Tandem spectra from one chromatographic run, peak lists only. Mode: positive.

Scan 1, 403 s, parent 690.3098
+++ [33-100%]: [504.3147, 672.5032, 673.4151]
++ [8-33%]: [503.3268, 505.3910, 629.1226, 630.1778, 631.1736, 632.1324, 647.2134, 655.4257, 671.8528]
+ [0-8%]: [177.1366, 265.1438, 343.1580, 397.1462, 486.7003, 502.4204, 541.1345, 546.1057, 552.5071, 560.7528, 590.9011, 592.5168, 602.5748, 605.3008, 613.5621, 627.3134, 633.1896, 646.2007, 654.2814, 658.6403, 660.5775, 674.0647, 681.6296, 682.5231]

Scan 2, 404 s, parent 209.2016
+++ [33-100%]: [191.1605]
++ [8-33%]: [149.0545, 167.0646, 182.1803, 192.2137]
+ [0-8%]: [95.1144, 100.1364, 109.0353, 113.0723, 121.1090, 123.1327, 135.1367, 139.0875, 151.0781, 152.0930, 153.1778, 163.0751, 181.2314]

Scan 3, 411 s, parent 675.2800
+++ [33-100%]: [563.1562, 619.2191]
++ [8-33%]: [333.0840, 389.1470, 507.0931, 562.1617, 618.2249, 675.2832]
+ [0-8%]: [200.9896, 331.0870, 332.0898, 388.1534, 506.0993, 561.1588]

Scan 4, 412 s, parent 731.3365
+++ [33-100%]: [673.2798]
++ [8-33%]: [713.5378]
+ [0-8%]: [521.2944, 522.3898, 587.3456, 601.2642, 643.4449, 671.4167, 674.1406, 675.3399, 687.0269, 701.4737, 712.9244, 714.5916]

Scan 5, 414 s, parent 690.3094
+++ [33-100%]: [672.4949, 673.4765]
++ [8-33%]: [629.7687, 647.3889]
+ [0-8%]: [257.3036, 302.3120, 309.3274, 415.2800, 504.3952, 505.3300, 506.2567, 557.4216, 560.4832, 584.1807, 585.2919, 605.2018, 609.1392, 612.4587, 613.4371, 627.4494, 628.4031, 631.1127, 632.3092, 646.1507, 648.2701, 653.9883, 655.2700, 658.4258, 659.6741, 660.4907, 671.5822, 681.8585]

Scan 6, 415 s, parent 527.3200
+++ [33-100%]: [191.1360, 454.0886, 510.1967]
++ [8-33%]: [398.1284]
+ [0-8%]: [386.3403, 397.1592, 467.2331, 469.2348, 508.5496]

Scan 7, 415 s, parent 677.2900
+++ [33-100%]: [564.1589, 565.1609, 621.2239, 677.2979]
++ [8-33%]: [200.9895, 333.0836, 334.0869, 389.1465, 390.1508, 391.1530, 508.0952, 509.0975, 563.1553, 594.3448, 620.2206]
+ [0-8%]: [133.0858, 335.0894, 426.1582, 507.0916, 595.3468]

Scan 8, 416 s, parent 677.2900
+++ [33-100%]: [621.2726]
++ [8-33%]: [620.3264]
+ [0-8%]: [564.1829, 565.1773, 569.6942, 570.6359, 617.2998, 619.5699, 659.3898]

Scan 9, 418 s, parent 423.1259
+++ [33-100%]: [363.2656, 367.0908, 405.3621]
++ [8-33%]: [365.3366, 387.3665, 404.7478]
+ [0-8%]: [121.1337, 193.1788, 223.1379, 235.2227, 237.1252, 251.2312, 263.2681, 265.0798, 271.2930, 309.2052, 319.1838, 321.2791, 323.2861, 335.2924, 348.4314, 349.3701, 361.3493, 377.3915, 378.4622, 379.3972, 381.3319, 391.2317, 395.3845, 406.2529, 414.7934]

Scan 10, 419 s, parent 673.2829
+++ [33-100%]: [561.1581, 617.2202]
++ [8-33%]: [331.0866, 387.1500, 505.0953, 673.2872]
+ [0-8%]: [198.9927]

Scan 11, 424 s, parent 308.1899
+++ [33-100%]: [267.1604]
++ [8-33%]: [129.0544, 171.1333, 176.0913, 218.1643, 285.1212, 290.2090]
+ [0-8%]: [102.0940, 168.1347, 209.2473, 272.3286, 289.3442, 291.2894]

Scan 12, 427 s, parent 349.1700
+++ [33-100%]: [349.1688]
++ [8-33%]: [331.2731]
+ [0-8%]: [123.1014, 133.0648, 149.1579, 151.0747, 163.1504, 169.1020, 177.1516, 179.1801, 191.0788, 195.1089, 205.2133, 209.0859, 241.0923, 247.0991, 271.1378, 275.1133, 277.2031, 278.1124, 279.1769, 285.1483, 287.1475, 289.1229, 290.1349, 291.2145, 293.1562, 303.2707, 305.1971, 307.2448, 313.1910, 314.2225, 317.3324, 321.2635, 330.3547, 332.2471]

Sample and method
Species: Homo sapiens
Acquired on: LTQ Velos ETD
Sample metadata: method: lipidomics LC-MS/MS positive mode; material: cerebrospinal fluid; clinical group: reference population (no known metabolic disease)
Study: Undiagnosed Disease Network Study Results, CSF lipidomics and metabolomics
